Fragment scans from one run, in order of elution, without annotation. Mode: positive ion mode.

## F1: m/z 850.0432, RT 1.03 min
m/z 141.0124 12 | 175.0348 16 | 217.0685 18 | 348.7354 6 | 459.0585 16 | 471.9267 15 | 509.9661 16 | 679.9915 23 | 693.9971 15 | 696.9835 15 | 734.6304 5 | 798.0569 12 | 808.0039 100 | 808.8030 15 | 809.0010 20 | 809.9751 13 | 810.0147 5 | 810.5359 6 | 830.6200 9 | 847.9395 12

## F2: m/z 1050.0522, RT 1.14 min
m/z 129.0526 100 | 129.0995 4 | 130.0533 10 | 131.0356 7 | 495.8676 9 | 525.5482 10 | 694.1336 7 | 756.7706 6 | 826.4041 7 | 882.8488 10 | 896.8415 8 | 896.8832 4 | 897.7894 7 | 917.7142 10 | 943.9564 7 | 1005.9669 8 | 1047.9868 5

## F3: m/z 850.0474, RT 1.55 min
m/z 107.9663 9 | 124.0373 11 | 296.0779 7 | 354.9657 11 | 466.1983 7 | 482.0014 11 | 607.7892 15 | 699.1129 5 | 713.0632 7 | 763.8602 8 | 764.7791 5 | 771.9562 10 | 786.7905 9 | 788.5834 4 | 808.0068 100 | 808.4011 6 | 808.9980 14 | 809.4255 6 | 809.9749 6 | 810.0258 6

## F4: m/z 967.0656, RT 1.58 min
m/z 469.3228 7 | 637.8601 11 | 677.8284 8 | 872.0066 8 | 872.0477 8 | 873.0530 11 | 876.0840 7 | 916.0017 7 | 922.0112 100 | 922.1030 15 | 922.9114 15 | 922.9944 25 | 923.0336 28 | 924.0144 11 | 924.0507 14 | 925.5251 5 | 926.9667 6 | 928.0758 8 | 958.5208 12

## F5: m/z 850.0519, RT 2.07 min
m/z 186.0751 15 | 359.2490 16 | 514.9077 13 | 572.7855 21 | 643.5676 20 | 648.1652 18 | 662.1378 15 | 663.8032 20 | 712.9990 18 | 720.8375 16 | 807.0034 12 | 807.6085 10 | 807.9955 100 | 808.1024 17 | 809.0089 48 | 847.9481 5 | 850.0557 18

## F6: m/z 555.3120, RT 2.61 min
m/z 131.0808 21 | 132.0833 10 | 167.0808 9 | 185.0942 9 | 185.1670 25 | 186.1703 10 | 196.0549 11 | 196.1134 8 | 211.1021 20 | 213.0890 19 | 221.0479 11 | 228.1041 9 | 228.1364 100 | 229.1375 10 | 309.1183 9 | 310.1654 9 | 328.1831 19 | 329.1909 9 | 341.1484 11 | 343.1600 9 | 366.0751 10 | 397.2345 9

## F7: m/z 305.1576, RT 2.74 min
m/z 95.0866 11 | 102.9230 10 | 110.0338 8 | 111.0444 8 | 120.0819 8 | 130.0873 9 | 136.0625 22 | 136.9338 9 | 142.0518 9 | 143.1212 8 | 157.0491 8 | 166.0637 10 | 173.0473 8 | 179.0253 9 | 189.0873 10 | 216.9278 11 | 224.1449 9 | 230.1799 8 | 232.1224 10 | 259.0687 10 | 265.9849 10 | 305.1570 100

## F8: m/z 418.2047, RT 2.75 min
m/z 120.0645 22 | 129.1043 20 | 138.0621 19 | 167.1272 18 | 187.1422 100 | 197.1096 24 | 215.1440 18 | 216.0962 16 | 220.0195 16 | 230.0863 16 | 231.0979 49 | 234.1431 18 | 240.1343 27 | 259.0951 20 | 261.0907 17 | 268.1286 18 | 291.0654 19 | 341.7944 16 | 344.9918 21 | 350.2422 18 | 359.2457 18 | 398.7433 23

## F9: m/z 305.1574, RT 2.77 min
m/z 100.0878 10 | 110.0255 10 | 111.0759 10 | 116.0726 9 | 121.0807 9 | 123.1104 10 | 124.0728 10 | 136.0584 10 | 141.0479 8 | 147.0142 11 | 182.0228 10 | 190.1204 8 | 198.0888 11 | 235.1187 10 | 239.0379 9 | 242.9275 9 | 247.9718 9 | 247.9782 8 | 256.0155 11 | 260.0563 8 | 262.9270 12 | 305.1581 100

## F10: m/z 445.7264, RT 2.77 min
m/z 136.0588 61 | 152.0568 62 | 175.0717 19 | 187.1436 100 | 188.1388 17 | 188.1607 27 | 216.1021 18 | 240.1346 31 | 264.0771 23 | 266.9990 21 | 273.1049 18 | 288.9507 30 | 318.8797 20 | 347.2208 21 | 356.9409 19 | 380.8703 21 | 401.1393 18 | 404.2098 28 | 408.1331 21 | 414.4090 19 | 423.6689 22 | 441.9098 21

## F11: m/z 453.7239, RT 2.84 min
m/z 98.0613 8 | 126.0960 14 | 129.1042 12 | 142.1204 11 | 167.1194 8 | 187.1442 100 | 188.1498 13 | 215.1368 17 | 235.0961 9 | 240.1367 13 | 244.1417 9 | 259.0917 31 | 260.0850 9 | 269.1135 8 | 305.1842 32 | 310.0672 8 | 358.6799 8 | 387.1841 11 | 411.1861 8 | 434.2213 10 | 434.6931 9 | 450.6670 10

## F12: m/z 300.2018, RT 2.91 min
m/z 101.1060 9 | 112.0892 10 | 129.1024 20 | 130.1104 12 | 136.0605 100 | 137.0640 15 | 137.0886 9 | 142.0518 9 | 143.1117 9 | 147.0646 10 | 147.0936 10 | 157.0166 9 | 157.9657 10 | 178.0546 9 | 181.1003 9 | 187.0131 12 | 194.0397 11 | 196.9364 10 | 203.1400 9 | 215.0734 9 | 250.9205 9 | 253.0276 10

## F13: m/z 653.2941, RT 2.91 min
m/z 104.0521 15 | 173.1049 14 | 189.0982 14 | 201.1049 30 | 229.0987 30 | 230.1043 13 | 231.1025 21 | 318.0627 13 | 319.0999 12 | 328.1465 55 | 329.1482 13 | 383.9330 14 | 393.1121 14 | 407.1806 13 | 425.2002 100 | 426.2068 31 | 456.3930 15 | 522.2592 26 | 522.4319 12 | 523.2501 16 | 635.2948 14 | 636.2583 18

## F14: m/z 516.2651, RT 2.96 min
m/z 116.0686 38 | 173.0911 100 | 189.1220 32 | 195.0725 21 | 213.0851 47 | 231.0974 52 | 263.1335 21 | 286.1792 46 | 298.1731 44 | 308.1559 27 | 316.1836 23 | 326.1678 46 | 327.1780 48 | 344.1789 24 | 346.1943 21 | 357.1753 35 | 383.1912 24 | 384.2045 27 | 387.2202 31 | 397.9013 26 | 401.2013 32 | 516.2603 33

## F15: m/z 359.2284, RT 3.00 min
m/z 100.0201 16 | 111.0800 17 | 126.0513 16 | 136.0723 17 | 143.1172 100 | 144.1174 21 | 171.1140 18 | 178.0519 15 | 179.0491 16 | 189.1227 15 | 201.1225 17 | 203.1059 16 | 208.9360 18 | 210.1258 16 | 212.8928 17 | 226.9753 16 | 227.9628 16 | 236.1389 16 | 254.0416 18 | 260.9041 18 | 261.0455 17 | 295.1949 18

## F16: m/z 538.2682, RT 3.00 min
m/z 104.0553 36 | 126.0558 21 | 169.1373 20 | 185.0884 40 | 186.1187 21 | 195.1130 30 | 201.1046 31 | 207.1076 23 | 212.0747 21 | 213.1219 35 | 214.1217 31 | 229.1047 25 | 241.1315 21 | 252.9484 21 | 270.1494 25 | 310.1762 100 | 326.1556 29 | 407.2319 35 | 409.2486 22 | 445.4391 21 | 465.0816 23 | 512.1839 22

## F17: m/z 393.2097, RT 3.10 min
m/z 120.0666 10 | 120.0862 20 | 129.1099 9 | 139.0835 10 | 149.0227 8 | 150.0506 8 | 173.0787 8 | 185.0478 8 | 186.1024 8 | 197.0257 7 | 225.0724 8 | 228.1492 8 | 244.1315 9 | 267.1224 8 | 267.1517 8 | 286.0585 10 | 293.1299 7 | 301.0779 8 | 332.0983 9 | 366.8064 8 | 375.1820 9 | 393.2058 100

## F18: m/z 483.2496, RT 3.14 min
m/z 84.1071 25 | 131.0841 38 | 132.0832 24 | 152.0513 22 | 157.0977 37 | 217.0948 22 | 228.1364 100 | 229.1135 22 | 234.9872 22 | 252.1450 22 | 299.1850 22 | 346.6866 37 | 348.4119 24 | 353.1732 36 | 370.1605 22 | 374.6886 24 | 386.0101 24 | 393.3013 22 | 411.1904 34 | 413.2062 25 | 437.2320 22 | 481.2631 24

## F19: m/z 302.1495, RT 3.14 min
m/z 95.0807 14 | 108.0449 12 | 111.0737 11 | 114.0508 13 | 115.0605 12 | 116.0674 12 | 130.0649 30 | 132.0807 58 | 133.0869 16 | 141.0525 11 | 142.0375 12 | 142.0651 26 | 144.0813 21 | 159.0928 100 | 160.0955 12 | 170.0639 13 | 172.0825 12 | 177.9987 14 | 204.9394 16 | 261.0551 15 | 285.0831 12 | 300.1893 12

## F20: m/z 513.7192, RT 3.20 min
m/z 116.0682 15 | 209.0977 12 | 224.1119 10 | 246.1452 11 | 280.0617 11 | 302.0282 11 | 302.1526 23 | 306.9734 11 | 348.8281 12 | 351.1178 13 | 351.9387 10 | 371.1428 13 | 372.1361 10 | 385.6600 19 | 394.1403 11 | 399.6511 100 | 400.1495 27 | 400.6534 20 | 431.9216 11 | 457.2032 21 | 470.9973 10 | 512.2063 15

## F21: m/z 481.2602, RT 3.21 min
m/z 129.1084 9 | 131.0865 9 | 148.0533 8 | 199.1067 9 | 201.0463 8 | 208.9734 8 | 209.9729 8 | 213.1222 9 | 219.1935 9 | 227.1113 12 | 259.1870 9 | 280.1216 9 | 290.1627 9 | 340.1895 9 | 344.0533 10 | 360.1323 9 | 372.8840 11 | 384.9082 9 | 385.0293 10 | 408.1729 9 | 457.1413 9 | 481.2629 100

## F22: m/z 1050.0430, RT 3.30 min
m/z 112.0512 19 | 129.0511 100 | 140.0310 13 | 199.0591 19 | 230.0862 16 | 230.1707 7 | 253.1448 15 | 339.0880 11 | 433.0434 9 | 516.1959 16 | 517.2635 12 | 670.7954 11 | 777.2737 17 | 811.0004 13 | 906.5762 16 | 922.0246 10 | 992.7033 11 | 997.1855 17 | 1036.0372 17 | 1047.0717 22 | 1047.1876 23 | 1047.4066 22

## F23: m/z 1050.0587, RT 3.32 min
m/z 129.0529 100 | 130.0577 10 | 267.1159 17 | 367.1839 13 | 450.1602 9 | 489.9599 10 | 527.2830 17 | 667.5314 16 | 725.2207 19 | 838.1678 5 | 843.6505 14 | 898.9998 19 | 903.5884 7 | 944.0170 9 | 960.0871 11 | 973.0309 14 | 982.0596 13 | 1046.4213 19

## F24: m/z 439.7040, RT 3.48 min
m/z 109.0714 15 | 116.0726 17 | 130.0506 14 | 132.0815 28 | 136.0142 14 | 150.0799 15 | 159.0929 100 | 170.0606 48 | 185.1643 15 | 211.0906 16 | 230.1134 16 | 325.0646 15 | 347.1688 16 | 360.1667 16 | 363.9494 17 | 378.1447 14 | 417.1685 15 | 417.2050 18 | 431.1902 14 | 431.6821 17 | 432.1867 16 | 437.2273 26

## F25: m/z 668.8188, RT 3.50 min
m/z 166.0863 70 | 185.0912 24 | 203.1033 28 | 267.1352 100 | 268.1394 19 | 325.1506 26 | 350.1743 18 | 368.1767 64 | 426.6911 30 | 485.2388 29 | 526.7376 39 | 527.2398 46 | 527.7632 18 | 536.2479 20 | 577.2675 60 | 577.7789 46 | 577.8222 28 | 578.2639 31 | 650.7997 23 | 651.3232 24 | 654.3082 24 | 659.8156 22

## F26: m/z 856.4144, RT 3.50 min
m/z 165.0522 77 | 230.1164 59 | 259.1360 86 | 323.1120 57 | 328.2335 63 | 368.2985 58 | 413.1620 57 | 413.1944 54 | 413.2511 60 | 496.3197 59 | 627.3105 57 | 628.3177 58 | 650.0876 80 | 650.3769 61 | 668.3495 64 | 671.1462 58 | 684.3353 64 | 685.3578 69 | 687.3757 70 | 713.3824 58 | 716.6553 69 | 839.3943 100

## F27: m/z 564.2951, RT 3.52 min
m/z 170.0965 12 | 188.0706 12 | 241.1279 11 | 258.1559 15 | 260.0691 12 | 302.1485 100 | 303.1511 35 | 314.0612 12 | 363.6992 11 | 391.2205 12 | 399.7256 15 | 404.7121 12 | 422.7232 13 | 423.9475 11 | 426.9853 13 | 439.2447 11 | 440.2474 12 | 453.2420 14 | 533.2777 13 | 541.2119 11 | 555.7848 26 | 556.2872 15

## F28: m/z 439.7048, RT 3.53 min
m/z 116.0697 100 | 140.1111 19 | 159.0922 72 | 184.0752 34 | 194.1147 19 | 225.1472 19 | 239.0748 33 | 284.1064 20 | 285.1254 20 | 287.2785 17 | 291.0213 22 | 305.1424 18 | 306.8831 19 | 319.1569 18 | 325.0966 17 | 326.1636 18 | 350.0300 18 | 351.2040 18 | 401.7853 20 | 423.2317 17 | 431.1778 19 | 437.1871 17

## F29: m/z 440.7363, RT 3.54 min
m/z 114.0553 46 | 116.0707 71 | 117.0719 28 | 138.0646 35 | 140.0655 27 | 159.0938 100 | 160.0841 46 | 169.0496 31 | 187.0814 29 | 195.1144 28 | 203.0722 27 | 203.0977 25 | 216.1403 27 | 227.1076 27 | 247.1114 26 | 325.1547 28 | 344.1462 32 | 369.2084 26 | 401.6501 29 | 423.2229 27 | 436.3011 41 | 439.1909 29

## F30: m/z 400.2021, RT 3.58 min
m/z 116.0712 91 | 117.0718 23 | 159.0917 22 | 170.0571 25 | 171.1025 20 | 173.0912 100 | 200.1248 21 | 240.1130 21 | 253.9626 25 | 256.1429 37 | 268.9081 23 | 269.0811 22 | 270.9287 24 | 280.9953 24 | 294.9081 23 | 310.1351 33 | 328.1496 28 | 329.1476 42 | 341.1360 22 | 356.2345 24 | 369.2196 21 | 395.2342 26

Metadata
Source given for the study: Scleractinia
Instrument: maXis
Preparation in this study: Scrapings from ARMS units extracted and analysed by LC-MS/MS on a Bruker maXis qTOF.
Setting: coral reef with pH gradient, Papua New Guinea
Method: maXis qTOF LC-MS
Material: ARMS unit scrapings
Dataset: Papua New Guinea pH gradient ARMS
MassIVE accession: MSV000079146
